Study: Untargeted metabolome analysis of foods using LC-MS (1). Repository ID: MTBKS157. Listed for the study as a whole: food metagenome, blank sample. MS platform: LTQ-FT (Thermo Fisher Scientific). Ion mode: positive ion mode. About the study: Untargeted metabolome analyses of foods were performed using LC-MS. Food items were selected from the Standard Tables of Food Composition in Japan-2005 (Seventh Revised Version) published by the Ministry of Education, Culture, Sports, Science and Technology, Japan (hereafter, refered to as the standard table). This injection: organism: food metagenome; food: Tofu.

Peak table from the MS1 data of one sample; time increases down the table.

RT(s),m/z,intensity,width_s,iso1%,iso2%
4151,987.519,1.1e5,16,55,14
4181,1070.060,1.9e6,19,30,3
4181,761.449,3.4e5,24,46,10
4181,743.439,2.6e5,24,39,10
4181,567.406,1.6e5,22,37,5
4181,907.510,1.3e5,24,52,16
4191,1055.548,3.9e5,19,55,19
4208,1216.632,1.4e5,25,44,14
4210,1069.555,4.6e7,23,58,19
4210,923.505,3.3e6,17,51,14
4215,1215.629,2.4e5,23,-,-
4219,767.460,2.3e6,23,40,9
4229,1085.558,2.7e5,17,55,17
4244,765.444,2.1e5,18,34,-
4244,1055.547,1.7e5,20,52,16
4244,911.459,1.7e5,20,54,16
4246,911.499,4.7e6,18,50,13
4246,633.401,1.7e5,15,31,6
4246,615.390,1.7e5,15,30,5
4258,679.325,1.5e5,18,77,-
4288,1155.556,5.9e5,18,61,18
4297,795.451,2.5e6,18,43,9
4303,1069.554,1.9e6,17,53,15
4323,1039.446,1.7e5,26,65,41
4323,1039.598,1.3e5,28,54,17
4323,1040.443,1.1e5,24,61,8
4325,1039.546,1.8e7,26,63,15
4325,1040.046,5.4e6,24,26,3
4325,893.492,1.1e6,20,48,13
4325,761.448,9.5e5,24,39,10
4325,743.438,7.3e5,24,36,8
4325,567.406,4.9e5,24,33,5
4325,731.475,3.2e5,24,43,10
4325,1046.560,2.4e5,24,127,-
4325,725.428,2.3e5,22,39,11
4325,1021.541,1.3e5,24,69,21
4327,1039.495,1.2e6,15,63,15
4327,1039.995,4.0e5,20,186,-
4327,907.509,3.5e5,24,49,15
4327,863.519,1.7e5,22,52,15
4327,585.416,1.5e5,22,36,7
4329,404.207,2.8e5,22,-,-
4329,387.181,1.2e5,18,25,-
4345,1155.561,2.8e5,16,59,17
4381,987.514,2.0e5,18,55,18
4385,505.163,1.8e6,19,31,5
4387,254.088,2.8e5,16,22,3
4387,253.082,1.9e5,23,12,17
4389,253.085,7.7e6,25,10,1
4404,765.440,4.1e5,17,39,9
4425,253.086,2.1e5,11,-,-
4438,923.497,1.7e7,24,53,16
4438,924.005,1.3e5,18,23,-
4439,253.086,1.7e5,33,12,-
4447,971.525,2.0e5,16,47,14
4458,1039.550,1.7e5,18,52,17
4480,971.518,3.9e6,18,53,16
4525,893.487,6.1e6,20,52,12
4525,893.990,9.3e5,20,20,1
4525,743.438,1.4e5,20,39,10
4527,893.450,2.1e5,17,49,16
4527,761.449,1.5e5,20,40,8
4527,567.405,1.3e5,20,33,5
4585,635.414,4.1e5,17,32,5
4585,617.404,2.0e5,19,34,6
4637,941.506,6.0e5,17,45,11
4713,825.461,2.4e5,20,43,10
4841,478.292,7.4e5,21,20,2
4930,761.444,3.1e5,18,39,8
4930,743.436,1.2e5,22,40,10
5133,454.292,7.7e5,26,18,1
5293,480.308,1.4e5,28,20,2
5326,520.339,4.2e5,53,24,2
5381,937.515,1.7e5,18,45,10
5413,295.226,1.6e5,24,15,1
5483,295.226,1.4e5,21,15,2
5874,698.520,1.6e5,69,35,7
6018,698.519,5.5e5,27,36,3
6018,703.476,1.3e5,30,34,4
6019,712.536,3.6e5,25,38,4
6065,868.616,1.5e5,40,46,12
6067,280.263,1.7e5,8,-,-
6085,696.505,2.5e5,24,34,3
6085,710.521,1.6e5,22,37,3
6126,694.526,1.1e5,15,-,-
6127,680.510,1.7e5,17,29,4
6131,694.490,1.2e5,17,42,-
6140,666.604,1.7e5,15,36,6
6140,643.588,1.1e5,15,36,7
6158,682.526,1.2e5,27,38,7
6165,696.541,1.8e5,27,37,6
6197,651.575,2.5e5,12,42,6
6197,963.862,1.7e5,12,66,18
6203,680.510,1.9e5,30,37,5
6205,694.524,6.1e5,32,40,6
6206,708.542,1.2e5,26,38,7
6210,685.466,1.6e5,28,36,5
6245,678.495,1.2e5,23,30,-
6247,692.509,3.2e5,25,36,2
6298,282.279,5.1e5,9,14,-
6298,594.564,1.2e5,11,31,4
